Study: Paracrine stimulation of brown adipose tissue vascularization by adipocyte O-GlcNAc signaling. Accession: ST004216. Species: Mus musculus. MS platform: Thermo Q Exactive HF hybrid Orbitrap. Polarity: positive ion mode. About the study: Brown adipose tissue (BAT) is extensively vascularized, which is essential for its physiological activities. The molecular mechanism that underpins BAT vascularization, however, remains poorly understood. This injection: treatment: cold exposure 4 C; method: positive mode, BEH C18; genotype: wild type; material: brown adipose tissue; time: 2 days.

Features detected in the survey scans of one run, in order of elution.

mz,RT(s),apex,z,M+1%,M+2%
143.959,181,1.5e6,-,-,-
319.035,181,9.3e5,1,8,-
202.108,181,6.8e5,1,10,-
305.056,181,5.5e5,1,9,-
461.211,181,4.0e5,-,-,-
320.043,181,3.7e5,-,-,-
261.145,181,3.6e5,-,-,-
218.139,183,4.2e5,1,10,-
217.105,184,3.9e5,-,-,-
149.961,184,2.8e6,-,-,-
143.959,184,1.6e6,-,-,-
132.958,184,1.2e6,1,3,-
125.039,184,6.8e5,-,-,-
167.972,184,4.0e5,-,-,-
247.129,186,1.2e6,1,12,-
118.086,187,3.1e6,-,-,-
118.968,187,5.1e5,-,-,-
181.987,189,2.4e6,-,-,-
276.180,189,1.0e6,1,12,-
252.073,189,8.2e5,1,9,-
116.986,192,9.4e5,-,-,-
218.139,192,4.9e5,1,9,-
150.085,192,9.9e5,-,-,-
98.961,192,9.4e5,-,-,-
148.106,192,6.0e5,1,19,-
136.106,192,4.1e5,-,-,-
131.951,193,1.7e6,1,3,-
118.086,193,3.4e6,-,-,-
229.155,193,1.2e6,-,-,-
137.112,193,7.2e5,-,-,-
260.149,193,6.2e5,-,-,-
149.112,193,4.1e5,-,-,-
253.118,193,4.0e5,-,-,-
173.079,193,3.8e5,-,-,-
263.040,193,3.5e5,-,-,-
164.123,194,2.9e6,1,11,-
419.250,194,2.7e6,1,23,-
150.085,194,2.4e6,1,9,6
135.097,194,2.0e6,1,8,-
163.117,194,1.4e6,1,12,23
165.107,194,1.3e6,1,12,-
151.092,194,1.1e6,1,12,-
148.106,194,1.1e6,1,11,-
122.090,194,1.0e6,1,10,-
136.106,194,8.8e5,-,-,-
232.111,194,8.5e5,1,12,-
226.123,194,6.7e5,1,17,-
149.079,194,6.4e5,-,-,-
123.097,194,5.8e5,-,-,-
134.090,194,5.3e5,-,-,-
418.243,194,3.7e5,-,-,-
146.060,194,8.3e5,-,-,-
190.083,194,7.5e5,1,20,25
208.116,194,6.6e5,-,-,-
149.003,194,6.3e5,-,-,-
179.123,194,4.9e5,-,-,-
118.086,195,3.7e6,-,-,-
84.960,195,2.5e6,-,-,-
132.958,195,1.7e6,-,-,-
414.218,195,9.2e5,1,21,-
139.963,195,4.0e5,-,-,-
158.998,195,3.3e5,-,-,-
139.073,195,3.2e5,-,-,-
116.986,195,1.1e6,-,-,-
214.119,195,9.3e5,-,-,-
170.060,195,5.1e5,1,15,-
409.187,195,3.9e5,-,-,-
159.092,196,2.4e6,1,11,-
146.060,196,2.0e6,1,10,-
73.065,196,1.7e6,-,-,-
130.065,196,1.4e6,1,9,-
118.065,196,1.1e6,1,8,-
144.081,196,1.0e6,-,-,-
132.081,196,9.8e5,-,-,-
206.095,196,8.8e5,-,-,-
160.076,196,6.9e5,-,-,-
114.972,196,5.1e5,-,-,-
227.079,196,4.0e5,-,-,-
221.092,196,3.3e5,-,-,-
149.961,197,2.6e6,-,-,-
123.055,197,1.0e6,-,-,-
223.108,197,3.7e5,1,17,-
191.972,197,6.1e5,-,-,-
418.695,197,3.2e5,-,-,-
118.086,198,3.3e6,-,-,-
181.987,198,2.2e6,-,-,-
161.970,198,9.6e5,-,-,-
141.959,201,4.9e6,-,-,-
228.134,201,3.5e5,-,-,-
115.076,202,4.7e5,-,-,-
244.154,203,2.2e6,1,12,-
231.170,203,3.8e5,1,11,-
276.181,203,1.4e6,1,13,-
123.055,203,1.1e6,-,-,-
218.139,204,6.8e5,-,-,-
125.986,204,3.6e5,-,-,-
181.987,205,2.3e6,-,-,-
141.959,206,4.9e6,-,-,-
298.097,206,4.3e6,1,12,4
136.062,206,3.5e5,-,-,-
149.961,206,2.8e6,1,3,1
84.960,206,2.3e6,-,-,-
281.113,209,4.7e5,-,-,-
295.129,209,3.4e5,-,-,-
330.202,209,3.9e5,1,18,-
149.961,210,2.8e6,-,-,-
84.960,211,2.3e6,-,-,-
118.086,212,3.0e6,-,-,-
143.959,212,1.8e6,-,-,-
132.958,212,1.5e6,-,-,-
125.986,212,3.5e5,-,-,-
192.069,213,2.5e6,1,7,4
144.066,213,1.1e6,1,6,17
246.170,213,9.8e5,1,13,-
214.051,213,8.1e5,1,9,-
150.059,213,3.9e5,-,-,-
181.987,214,2.4e6,1,3,1
141.959,215,5.0e6,-,-,-
149.961,215,2.9e6,1,3,-
132.958,215,1.7e6,-,-,-
98.984,215,1.2e6,-,-,-
116.986,215,1.2e6,-,-,-
114.092,216,2.9e6,1,14,-
292.606,217,1.6e6,2,20,-
227.575,217,6.5e5,2,15,-
584.206,217,4.2e5,1,21,-
136.074,217,6.5e5,-,-,-
231.170,218,1.2e6,1,12,-
174.022,218,8.3e5,1,6,-
105.935,218,6.1e5,-,-,-
130.159,219,2.5e6,1,14,-
73.065,219,2.0e6,-,-,-
231.120,219,6.6e5,1,10,-
209.139,219,4.0e5,-,-,-
130.159,220,4.1e6,1,9,-
125.986,220,3.6e5,-,-,-
141.959,220,5.0e6,-,-,-
118.086,220,3.1e6,-,-,-
115.076,220,2.8e6,1,7,-
118.968,220,6.1e5,-,-,-
137.058,221,7.4e5,-,-,-
286.176,222,5.4e5,1,14,-
172.977,223,3.9e6,-,-,-
73.065,223,2.5e6,-,-,-
143.959,223,1.9e6,-,-,-
161.982,223,7.4e5,-,-,-
141.959,223,4.9e6,-,-,-
428.250,226,5.1e5,1,23,-
84.960,226,2.5e6,-,-,-
181.987,227,2.4e6,-,-,-
118.086,228,3.1e6,-,-,-
359.104,228,4.0e5,1,11,-
125.986,228,3.6e5,-,-,-
149.961,228,2.9e6,-,-,-
132.958,228,1.8e6,-,-,-
116.972,228,1.4e6,-,-,-
161.970,228,1.1e6,-,-,-
163.965,228,4.6e5,-,-,-
118.943,229,6.6e5,-,-,-
89.940,229,4.3e5,-,-,-
164.980,229,4.1e5,-,-,-
261.145,229,7.1e5,1,10,21
90.948,231,6.1e5,-,-,-
172.006,232,1.9e6,1,12,8
172.006,234,3.9e6,1,6,4
193.988,234,8.0e5,-,-,-
153.996,234,3.9e5,-,-,-
125.986,234,3.4e5,-,-,-
252.123,234,1.1e6,1,14,-
261.153,234,4.2e5,-,-,-
143.959,235,1.9e6,-,-,-
132.958,235,1.9e6,-,-,-
181.987,237,2.4e6,-,-,-
158.118,237,7.6e5,1,8,-
180.100,237,4.2e5,1,8,-
292.196,237,4.0e5,1,19,-
95.086,237,3.9e5,1,9,-
91.039,238,1.1e6,-,-,-
421.722,238,3.2e5,2,35,-
118.086,239,3.0e6,-,-,-
73.065,239,2.6e6,-,-,-
116.986,239,1.3e6,-,-,-
288.170,239,4.8e5,1,12,-
192.106,240,1.6e6,1,9,4
169.047,240,1.2e6,1,6,-
129.055,240,9.2e5,-,-,-
175.079,240,9.0e5,1,7,-
101.023,240,7.1e5,-,-,-
147.065,240,4.5e5,-,-,-
118.086,242,3.0e6,-,-,-
265.155,242,4.5e5,1,13,-
149.961,242,2.7e6,-,-,-
73.065,242,2.6e6,-,-,-
132.958,242,2.1e6,-,-,-
143.959,242,1.9e6,-,-,-
119.951,242,4.8e5,-,-,-
141.959,243,4.8e6,-,-,-
159.969,243,1.4e6,-,-,-
125.986,243,3.7e5,-,-,-
160.133,243,1.5e6,1,9,-
182.115,243,8.0e5,1,8,-
142.123,243,6.4e5,1,8,-
172.977,245,3.1e6,-,-,-
161.970,245,1.0e6,-,-,-
235.181,245,5.8e5,1,15,-
322.095,245,3.3e5,-,-,-
141.959,245,4.6e6,-,-,-
84.960,245,2.9e6,-,-,-
143.959,245,2.0e6,-,-,-
159.969,245,1.4e6,-,-,-
252.123,245,1.0e6,1,14,-
261.153,245,3.6e5,-,-,-
131.951,246,1.4e6,-,-,-
73.065,246,2.7e6,-,-,-
320.160,248,5.0e5,1,17,-
435.188,249,7.4e5,1,20,-
91.039,249,1.3e6,-,-,-
141.959,250,4.7e6,-,-,-
87.081,250,1.8e6,-,-,-
132.958,251,2.0e6,-,-,-
143.959,251,1.9e6,-,-,-
228.134,251,1.3e6,1,10,-
302.196,251,1.2e6,1,14,-
118.086,251,3.2e6,-,-,-
84.960,251,2.7e6,-,-,-
73.065,252,2.9e6,-,-,-
116.986,252,1.5e6,-,-,-
211.144,252,3.7e5,-,-,-
245.186,252,6.9e5,1,13,-
172.977,254,2.7e6,-,-,-
132.958,254,2.1e6,-,-,-
275.142,255,5.2e5,1,12,-
245.136,255,3.4e5,-,-,-
194.082,255,1.7e6,1,11,-
371.229,255,5.0e5,1,19,-
216.063,255,4.2e5,-,-,-
118.086,256,3.0e6,-,-,-
116.986,256,1.5e6,-,-,-
125.986,256,3.6e5,-,-,-
141.959,257,4.6e6,-,-,-
84.960,257,3.0e6,-,-,-
149.961,257,2.5e6,-,-,-
302.196,257,3.3e5,1,15,-
132.958,258,2.1e6,-,-,-
143.959,258,2.1e6,-,-,-
135.044,258,1.5e6,1,9,-
113.096,258,1.5e6,1,7,-
258.170,258,3.6e5,-,-,-
153.089,258,7.1e5,1,7,-
214.155,258,4.5e5,1,10,-
95.086,258,3.9e5,1,9,-
382.203,258,3.5e5,2,35,-
171.149,258,3.5e5,1,9,-
73.065,259,3.0e6,-,-,-
116.986,259,1.7e6,-,-,-
125.039,259,8.3e5,-,-,-
176.128,259,7.8e5,1,9,-
509.269,259,3.5e5,3,107,-
125.986,260,3.4e5,-,-,-
141.959,261,4.8e6,-,-,-
172.977,261,2.5e6,-,-,-
143.959,261,2.0e6,-,-,-
328.223,261,4.4e5,1,16,-
377.146,261,3.7e6,1,18,-
133.966,261,4.4e5,-,-,-
167.034,262,9.3e5,1,10,-
189.016,263,6.9e5,1,11,-
172.133,263,3.2e5,-,-,-
388.254,263,3.2e5,-,-,-
132.958,263,2.2e6,-,-,-
165.089,263,4.9e5,-,-,-
143.107,263,4.4e5,-,-,-
125.986,263,3.5e5,-,-,-
664.172,263,3.2e5,1,25,-
118.086,264,3.2e6,-,-,-
245.186,264,1.2e6,1,15,-
332.589,264,1.2e6,2,24,-
262.119,264,8.6e5,1,15,-
283.601,264,3.6e5,2,27,-
271.149,264,3.4e5,-,-,-
224.128,264,3.4e5,-,-,-
194.118,265,4.0e5,-,-,-
84.960,266,3.1e6,-,-,-
73.065,266,3.0e6,-,-,-
125.986,266,3.5e5,-,-,-
497.211,266,3.3e5,2,43,-
188.074,267,3.2e5,-,-,-
118.086,267,3.1e6,-,-,-
132.958,267,2.2e6,-,-,-
149.961,269,2.3e6,-,-,-
532.730,269,3.4e5,2,43,-
141.959,270,4.3e6,-,-,-
132.958,270,2.2e6,-,-,-
116.986,271,1.6e6,-,-,-
141.959,272,4.4e6,-,-,-
73.065,273,3.1e6,-,-,-
134.997,274,4.6e5,-,-,-
332.218,274,4.0e5,1,16,-
346.222,274,3.9e5,1,18,-
141.959,275,4.3e6,-,-,-
279.170,275,4.2e5,-,-,-
84.960,275,3.0e6,-,-,-
132.958,275,2.3e6,-,-,-
125.986,275,3.8e5,-,-,-
143.959,276,1.9e6,-,-,-
160.133,278,7.8e5,1,8,-
118.086,278,3.1e6,-,-,-
73.065,278,2.9e6,-,-,-
149.961,278,2.1e6,-,-,-
87.081,278,2.0e6,-,-,-
194.118,278,3.8e5,-,-,-
141.959,279,4.3e6,-,-,-
84.960,279,3.0e6,-,-,-
198.128,279,4.2e5,1,13,-
118.086,280,3.0e6,-,-,-
125.986,280,3.3e5,-,-,-
132.958,281,2.3e6,-,-,-
172.977,281,2.0e6,-,-,-
239.089,281,1.6e6,1,14,-
84.960,282,3.1e6,-,-,-
217.107,282,2.9e6,1,10,-
181.987,282,2.0e6,-,-,-
234.134,282,5.0e5,-,-,-
149.961,282,2.1e6,-,-,-
170.118,283,2.7e6,1,10,-
143.959,283,1.9e6,-,-,-
188.128,283,1.2e6,1,9,-
210.110,283,1.0e6,1,9,-
134.997,283,4.7e5,-,-,-
141.959,284,4.5e6,-,-,-
73.065,284,3.2e6,-,-,-
172.977,284,2.1e6,-,-,-
116.986,284,1.8e6,-,-,-
279.170,285,5.9e5,1,18,-
155.107,285,1.2e6,1,10,-
125.986,285,3.7e5,-,-,-
194.115,286,3.3e6,1,10,-
109.101,286,2.0e6,1,9,-
226.141,286,1.8e6,1,11,-
217.191,286,5.0e5,1,12,-
132.958,287,2.4e6,-,-,-
73.065,287,3.1e6,-,-,-
134.997,288,4.7e5,-,-,-
87.081,288,2.7e6,-,-,-
84.960,289,3.4e6,-,-,-
149.961,289,1.9e6,-,-,-
279.170,289,5.2e5,-,-,-
183.063,290,5.1e5,-,-,-
129.055,290,3.5e5,-,-,-
116.986,290,1.9e6,-,-,-
132.958,291,2.4e6,-,-,-
206.081,291,4.4e5,-,-,-
471.282,292,2.2e6,1,23,3
174.149,292,4.4e5,-,-,-
116.986,294,1.8e6,1,2,-
111.117,294,3.6e5,-,-,-
143.959,295,1.8e6,-,-,-
304.212,295,8.5e5,1,16,-
125.986,295,3.8e5,-,-,-
73.065,296,3.2e6,-,-,-
262.074,296,1.5e6,1,10,5
284.056,296,5.5e5,1,9,-
174.113,296,3.9e5,-,-,-
132.958,296,2.5e6,-,-,-
134.997,297,5.3e5,-,-,-
118.086,299,3.2e6,-,-,-
132.958,299,2.5e6,-,-,-
73.065,300,3.1e6,-,-,-
143.959,302,1.8e6,-,-,-
149.961,302,1.8e6,-,-,-
172.977,303,1.7e6,-,-,-
184.133,303,5.0e5,1,12,-
109.101,303,4.1e5,-,-,-
87.081,304,2.4e6,-,-,-
174.113,304,2.3e6,1,8,-
196.095,304,7.9e5,-,-,-
84.960,305,3.4e6,-,-,-
132.958,305,2.6e6,-,-,-
73.065,306,3.3e6,-,-,-
143.959,306,1.9e6,-,-,-
141.959,306,4.3e6,-,-,-
186.149,306,1.6e6,1,11,-
91.039,306,1.5e6,-,-,-
208.131,306,7.8e5,-,-,-
304.212,307,8.7e5,1,13,-
116.986,308,2.1e6,-,-,-
104.964,308,1.3e6,-,-,-
134.997,308,5.1e5,-,-,-
149.961,308,1.7e6,-,-,-
204.123,309,4.6e5,-,-,-
84.960,310,3.5e6,-,-,-
73.065,310,3.3e6,-,-,-
132.958,310,2.6e6,-,-,-
143.959,310,1.9e6,-,-,-
134.959,310,8.9e5,-,-,-
165.107,311,5.8e5,1,13,-
73.065,311,3.1e6,-,-,-
179.123,311,6.0e5,1,12,-
143.959,312,1.9e6,-,-,-
159.969,313,1.1e6,-,-,-
